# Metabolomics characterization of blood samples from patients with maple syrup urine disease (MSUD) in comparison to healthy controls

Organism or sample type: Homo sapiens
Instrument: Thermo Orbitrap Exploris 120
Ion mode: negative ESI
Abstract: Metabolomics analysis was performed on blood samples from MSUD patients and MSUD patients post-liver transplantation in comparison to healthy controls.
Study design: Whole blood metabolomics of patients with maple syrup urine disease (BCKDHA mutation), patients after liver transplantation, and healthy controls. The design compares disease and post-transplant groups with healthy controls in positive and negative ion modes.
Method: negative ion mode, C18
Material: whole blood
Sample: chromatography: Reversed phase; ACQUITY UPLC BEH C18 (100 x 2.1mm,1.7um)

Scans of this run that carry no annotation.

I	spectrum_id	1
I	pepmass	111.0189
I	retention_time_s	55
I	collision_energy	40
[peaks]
• 77.0084 → 8
• 78.9582 → 15
• 111.0189 → 100

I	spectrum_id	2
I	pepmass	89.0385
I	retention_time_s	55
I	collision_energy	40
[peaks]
• 71.0127 → 100
• 87.0075 → 78

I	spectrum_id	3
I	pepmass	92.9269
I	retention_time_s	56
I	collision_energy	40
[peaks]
• 67.8213 → 2
• 68.0788 → 2
• 92.9269 → 100

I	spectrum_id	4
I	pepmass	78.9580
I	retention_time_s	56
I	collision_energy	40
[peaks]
• 78.9177 → 1
• 78.9369 → 1
• 78.9580 → 100
• 78.9799 → 1

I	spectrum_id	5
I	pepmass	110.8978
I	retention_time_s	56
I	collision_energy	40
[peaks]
• 78.9582 → 72
• 110.8983 → 100

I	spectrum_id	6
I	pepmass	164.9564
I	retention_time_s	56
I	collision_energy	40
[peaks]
• 78.9579 → 42
• 89.0231 → 16
• 92.9267 → 5
• 96.9691 → 100
• 120.9517 → 4
• 121.0653 → 5
• 136.9310 → 7
• 138.9297 → 3

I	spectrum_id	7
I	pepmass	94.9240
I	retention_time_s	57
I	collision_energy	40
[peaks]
• 78.9580 → 100
• 94.9240 → 4

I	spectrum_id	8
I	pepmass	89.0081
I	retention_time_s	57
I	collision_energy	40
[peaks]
• 71.0126 → 100
• 87.0075 → 88

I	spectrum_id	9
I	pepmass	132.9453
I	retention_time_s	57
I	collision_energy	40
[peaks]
• 65.0135 → 4
• 66.0090 → 2
• 71.0126 → 2
• 78.9579 → 2
• 92.0243 → 100
• 96.9685 → 7
• 107.0356 → 2
• 115.0026 → 4

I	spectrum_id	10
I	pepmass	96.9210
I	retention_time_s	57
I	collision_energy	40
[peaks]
• 78.9580 → 100
• 79.9558 → 1

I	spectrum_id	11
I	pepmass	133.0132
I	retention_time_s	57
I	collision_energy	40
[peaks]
• 65.0135 → 5
• 66.0087 → 1
• 71.0128 → 2
• 78.9576 → 2
• 92.0243 → 100
• 96.9683 → 6
• 107.0352 → 1
• 115.0028 → 3
• 133.0139 → 4

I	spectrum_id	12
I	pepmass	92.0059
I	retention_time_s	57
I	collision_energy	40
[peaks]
• 92.0245 → 100

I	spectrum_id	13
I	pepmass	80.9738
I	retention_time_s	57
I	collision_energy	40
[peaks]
• 54.0343 → 55
• 80.9716 → 100

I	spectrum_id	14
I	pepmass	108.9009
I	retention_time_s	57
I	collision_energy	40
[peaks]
• 66.0344 → 23
• 78.9580 → 34
• 82.0288 → 100
• 108.9006 → 47

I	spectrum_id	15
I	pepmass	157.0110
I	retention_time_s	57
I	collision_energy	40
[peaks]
• 70.9979 → 3
• 75.9437 → 3
• 78.9580 → 55
• 89.0233 → 90
• 90.0264 → 3
• 96.9691 → 100
• 102.9871 → 5
• 114.9877 → 5
• 129.0027 → 6
• 130.9826 → 14
• 138.9136 → 13

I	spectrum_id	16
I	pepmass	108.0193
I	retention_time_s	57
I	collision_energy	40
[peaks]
• 53.2830 → 11
• 77.2807 → 12
• 82.0289 → 39
• 108.0190 → 100

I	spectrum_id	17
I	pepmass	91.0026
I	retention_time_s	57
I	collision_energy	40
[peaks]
• 65.0131 → 100

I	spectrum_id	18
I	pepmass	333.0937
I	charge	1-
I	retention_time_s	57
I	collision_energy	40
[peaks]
• 78.9581 → 10
• 89.0233 → 100
• 92.9262 → 9
• 94.9231 → 4
• 96.9683 → 4
• 110.0229 → 7
• 243.0614 → 15
• 267.0760 → 4

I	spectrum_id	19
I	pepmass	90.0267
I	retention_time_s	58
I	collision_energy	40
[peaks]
• 60.4216 → 6
• 60.7902 → 5
• 87.2598 → 6
• 90.0267 → 100

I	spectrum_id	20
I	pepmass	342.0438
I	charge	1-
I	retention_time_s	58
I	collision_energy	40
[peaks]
• 78.9576 → 15
• 92.9269 → 11
• 96.9684 → 17
• 111.0067 → 12
• 123.0754 → 9
• 128.0352 → 12
• 166.0481 → 100
• 168.0271 → 32
• 194.0441 → 69
• 195.0460 → 11
• 195.0941 → 9
• 217.1178 → 9
• 220.0238 → 9
• 238.0340 → 70
• 342.0444 → 100

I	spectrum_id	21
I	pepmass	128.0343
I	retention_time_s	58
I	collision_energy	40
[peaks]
• 55.6523 → 4
• 88.0394 → 68
• 128.0343 → 100

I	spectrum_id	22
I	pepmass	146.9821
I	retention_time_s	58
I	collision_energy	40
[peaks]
• 57.8952 → 7
• 89.0234 → 100
• 104.9587 → 6
• 120.9541 → 17

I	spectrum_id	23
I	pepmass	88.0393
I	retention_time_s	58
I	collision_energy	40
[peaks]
• 62.2231 → 8
• 71.0125 → 100
• 88.0392 → 74

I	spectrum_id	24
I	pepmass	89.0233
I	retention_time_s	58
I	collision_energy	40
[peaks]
• 71.0126 → 3
• 87.0076 → 2
• 89.0233 → 100

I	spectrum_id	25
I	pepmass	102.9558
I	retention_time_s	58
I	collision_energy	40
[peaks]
• 61.9845 → 34
• 72.0082 → 81
• 74.0239 → 100
• 80.0634 → 30

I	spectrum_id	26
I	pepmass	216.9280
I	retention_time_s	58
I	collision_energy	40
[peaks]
• 74.0239 → 4
• 78.9579 → 69
• 88.0400 → 4
• 89.0231 → 4
• 96.9695 → 100
• 129.1226 → 3
• 143.1186 → 3
• 148.9484 → 3
• 151.0246 → 11
• 168.0419 → 18
• 169.0982 → 3
• 187.0751 → 4
• 187.1080 → 14
• 198.9177 → 19

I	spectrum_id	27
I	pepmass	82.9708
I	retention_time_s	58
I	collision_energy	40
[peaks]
• 60.4507 → 91
• 63.2522 → 100

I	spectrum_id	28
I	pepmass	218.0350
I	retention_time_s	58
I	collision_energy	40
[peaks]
• 67.8889 → 14
• 78.9581 → 99
• 92.9267 → 19
• 151.0245 → 100
• 168.0424 → 97

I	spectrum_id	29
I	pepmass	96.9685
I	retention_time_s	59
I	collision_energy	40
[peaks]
• 78.9580 → 100
• 96.9692 → 15

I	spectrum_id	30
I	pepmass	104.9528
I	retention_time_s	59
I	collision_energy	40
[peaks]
• 78.6337 → 100

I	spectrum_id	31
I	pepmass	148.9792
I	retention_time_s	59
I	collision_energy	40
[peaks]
• 108.0192 → 100
• 108.0462 → 2
• 126.0299 → 4
• 133.0159 → 2

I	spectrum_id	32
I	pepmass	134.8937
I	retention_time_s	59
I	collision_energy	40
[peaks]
• 65.0137 → 5
• 66.0088 → 1
• 78.9579 → 5
• 92.0244 → 100
• 93.0283 → 4
• 96.9689 → 2
• 133.0150 → 2
• 134.8936 → 28

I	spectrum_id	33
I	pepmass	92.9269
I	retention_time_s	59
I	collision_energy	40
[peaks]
• 80.0482 → 2
• 92.9269 → 100

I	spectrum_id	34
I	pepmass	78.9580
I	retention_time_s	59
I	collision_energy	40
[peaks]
• 78.9177 → 1
• 78.9580 → 100
• 78.9801 → 1

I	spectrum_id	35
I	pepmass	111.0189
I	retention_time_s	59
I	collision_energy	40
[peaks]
• 78.9583 → 11
• 108.0432 → 6
• 111.0191 → 100

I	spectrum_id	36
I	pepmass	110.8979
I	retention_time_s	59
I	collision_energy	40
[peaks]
• 78.9582 → 83
• 82.0292 → 37
• 110.8977 → 100

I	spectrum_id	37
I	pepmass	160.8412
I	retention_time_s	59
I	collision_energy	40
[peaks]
• 89.0237 → 8
• 91.9999 → 4
• 92.9278 → 5
• 104.0341 → 9
• 116.9281 → 5
• 160.8412 → 100

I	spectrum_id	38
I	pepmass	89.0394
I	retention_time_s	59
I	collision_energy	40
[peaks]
• 71.0128 → 100
• 87.0076 → 98

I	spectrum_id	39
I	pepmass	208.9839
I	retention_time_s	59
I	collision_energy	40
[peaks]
• 78.9580 → 14
• 89.0112 → 2
• 89.0228 → 10
• 92.9267 → 7
• 94.9231 → 3
• 96.9184 → 2
• 96.9691 → 18
• 108.0189 → 8
• 135.0305 → 3
• 150.9970 → 3
• 151.0253 → 100
• 151.0457 → 1
• 152.0253 → 4
• 208.9800 → 2

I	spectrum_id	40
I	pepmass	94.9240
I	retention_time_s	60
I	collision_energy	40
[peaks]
• 78.9580 → 100
• 94.9240 → 3

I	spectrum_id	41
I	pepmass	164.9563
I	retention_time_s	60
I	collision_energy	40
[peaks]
• 67.0652 → 3
• 78.9580 → 41
• 89.0229 → 10
• 92.9265 → 6
• 96.9691 → 100
• 136.9310 → 9
• 147.0460 → 4

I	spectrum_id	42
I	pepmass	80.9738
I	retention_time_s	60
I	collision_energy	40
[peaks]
• 63.8843 → 78
• 78.9572 → 100

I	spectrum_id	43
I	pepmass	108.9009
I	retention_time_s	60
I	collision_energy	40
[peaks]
• 62.0467 → 12
• 66.0341 → 21
• 78.9573 → 23
• 82.0286 → 100
• 108.9004 → 41

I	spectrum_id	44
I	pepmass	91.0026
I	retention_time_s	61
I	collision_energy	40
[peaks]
• 89.2864 → 100

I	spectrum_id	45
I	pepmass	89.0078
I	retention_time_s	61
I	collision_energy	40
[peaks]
• 71.0128 → 100
• 87.0073 → 78

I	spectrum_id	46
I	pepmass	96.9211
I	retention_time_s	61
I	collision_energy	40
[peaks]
• 78.9580 → 100

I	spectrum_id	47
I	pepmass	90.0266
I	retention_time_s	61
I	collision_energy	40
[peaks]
• 71.8862 → 5
• 79.8467 → 5
• 90.0267 → 100

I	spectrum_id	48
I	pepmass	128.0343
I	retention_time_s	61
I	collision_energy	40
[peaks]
• 58.0706 → 4
• 88.0393 → 100
• 128.0344 → 96

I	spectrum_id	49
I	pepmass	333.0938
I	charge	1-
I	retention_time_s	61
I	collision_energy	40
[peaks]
• 78.9579 → 23
• 80.0863 → 7
• 89.0231 → 100
• 92.9271 → 9
• 94.9234 → 10
• 96.9682 → 10
• 165.0976 → 7
• 211.8297 → 10
• 211.8788 → 26
• 243.0629 → 14
• 258.9517 → 6
• 267.0779 → 8
• 278.8636 → 10
• 303.1073 → 33

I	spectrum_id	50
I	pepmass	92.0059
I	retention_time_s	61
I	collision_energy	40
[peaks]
• 59.5672 → 100

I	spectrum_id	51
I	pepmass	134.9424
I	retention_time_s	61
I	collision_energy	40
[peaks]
• 65.0134 → 7
• 78.9575 → 9
• 92.0243 → 100
• 93.0277 → 6
• 96.9691 → 3
• 99.9249 → 7
• 133.0137 → 2

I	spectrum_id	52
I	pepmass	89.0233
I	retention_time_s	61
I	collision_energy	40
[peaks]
• 71.0127 → 2
• 87.0078 → 2
• 89.0233 → 100

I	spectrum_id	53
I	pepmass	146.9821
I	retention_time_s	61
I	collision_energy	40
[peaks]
• 89.0234 → 100
• 120.9544 → 30

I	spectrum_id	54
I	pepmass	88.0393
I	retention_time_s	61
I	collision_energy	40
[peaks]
• 52.3963 → 10
• 71.0128 → 99
• 73.3533 → 11
• 79.2130 → 10
• 88.0388 → 100

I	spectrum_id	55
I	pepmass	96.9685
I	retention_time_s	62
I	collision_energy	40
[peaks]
• 78.9580 → 100
• 96.9692 → 16

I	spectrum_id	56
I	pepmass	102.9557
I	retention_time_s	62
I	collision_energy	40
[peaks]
• 57.0332 → 27
• 72.0076 → 38
• 74.0239 → 100

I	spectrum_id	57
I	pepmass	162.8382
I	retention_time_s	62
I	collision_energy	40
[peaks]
• 78.9581 → 9
• 89.0236 → 12
• 96.9689 → 21
• 119.0495 → 5
• 147.0449 → 4
• 162.8383 → 100

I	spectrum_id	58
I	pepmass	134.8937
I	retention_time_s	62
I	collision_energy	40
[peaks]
• 63.9064 → 1
• 65.0134 → 2
• 78.9581 → 4
• 92.0244 → 42
• 93.0283 → 1
• 96.9685 → 3
• 99.9249 → 4
• 107.0345 → 1
• 133.0158 → 1
• 134.8937 → 100

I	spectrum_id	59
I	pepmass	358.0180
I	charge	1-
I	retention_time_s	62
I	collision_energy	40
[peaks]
• 78.9576 → 13
• 92.9275 → 21
• 96.9689 → 13
• 111.0075 → 45
• 154.9278 → 11
• 164.0096 → 16
• 182.0225 → 100
• 184.0003 → 28
• 210.0172 → 57
• 254.0069 → 81
• 358.0201 → 74

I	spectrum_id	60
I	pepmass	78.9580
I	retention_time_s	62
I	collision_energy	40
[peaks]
• 78.9176 → 1
• 78.9369 → 1
• 78.9580 → 100
• 78.9800 → 1

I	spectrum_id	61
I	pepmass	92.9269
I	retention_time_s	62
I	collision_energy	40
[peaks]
• 50.5279 → 2
• 92.9269 → 100

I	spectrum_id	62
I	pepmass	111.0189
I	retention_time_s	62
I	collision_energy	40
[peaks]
• 68.9949 → 7
• 73.9625 → 6
• 78.9583 → 13
• 111.0186 → 100

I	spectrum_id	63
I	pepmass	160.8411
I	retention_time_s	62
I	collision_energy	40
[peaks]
• 57.0332 → 2
• 89.0228 → 4
• 97.0011 → 2
• 99.0447 → 2
• 104.0349 → 3
• 116.9278 → 2
• 160.8414 → 100

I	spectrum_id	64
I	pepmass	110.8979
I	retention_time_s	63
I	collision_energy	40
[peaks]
• 76.0643 → 39
• 78.9579 → 71
• 110.8983 → 100

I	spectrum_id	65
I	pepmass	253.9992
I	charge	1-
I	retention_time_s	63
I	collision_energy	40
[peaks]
• 72.0087 → 8
• 78.9579 → 6
• 93.0327 → 6
• 119.0478 → 8
• 163.0389 → 18
• 180.0659 → 100
• 181.0703 → 13
• 218.0207 → 8
• 218.8668 → 8
• 253.9968 → 16

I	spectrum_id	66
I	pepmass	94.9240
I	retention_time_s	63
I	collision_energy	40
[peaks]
• 78.9580 → 100
• 94.9240 → 3

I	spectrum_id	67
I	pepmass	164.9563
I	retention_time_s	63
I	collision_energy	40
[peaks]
• 78.9582 → 45
• 89.0234 → 9
• 96.9690 → 100
• 119.0485 → 7
• 136.9308 → 15
• 147.0444 → 6

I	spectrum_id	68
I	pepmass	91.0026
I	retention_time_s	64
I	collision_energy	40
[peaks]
• 63.1979 → 72
• 72.9007 → 89
• 80.1212 → 100

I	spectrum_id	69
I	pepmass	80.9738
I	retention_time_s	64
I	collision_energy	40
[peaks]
• 50.3633 → 90
• 64.3538 → 100

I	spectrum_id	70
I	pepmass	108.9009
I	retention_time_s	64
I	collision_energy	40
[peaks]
• 66.0338 → 37
• 78.9581 → 63
• 82.0287 → 100
• 108.9010 → 83

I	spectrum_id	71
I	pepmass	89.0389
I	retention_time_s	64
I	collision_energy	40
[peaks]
• 71.0125 → 100
• 87.0078 → 83

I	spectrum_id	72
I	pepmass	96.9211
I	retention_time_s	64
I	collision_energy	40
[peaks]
• 78.9579 → 100

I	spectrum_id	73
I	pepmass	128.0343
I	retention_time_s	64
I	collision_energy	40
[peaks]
• 70.3944 → 4
• 80.1413 → 4
• 88.0393 → 100
• 128.0343 → 74

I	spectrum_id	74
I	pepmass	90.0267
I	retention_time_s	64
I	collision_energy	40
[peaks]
• 66.3605 → 6
• 90.0269 → 100
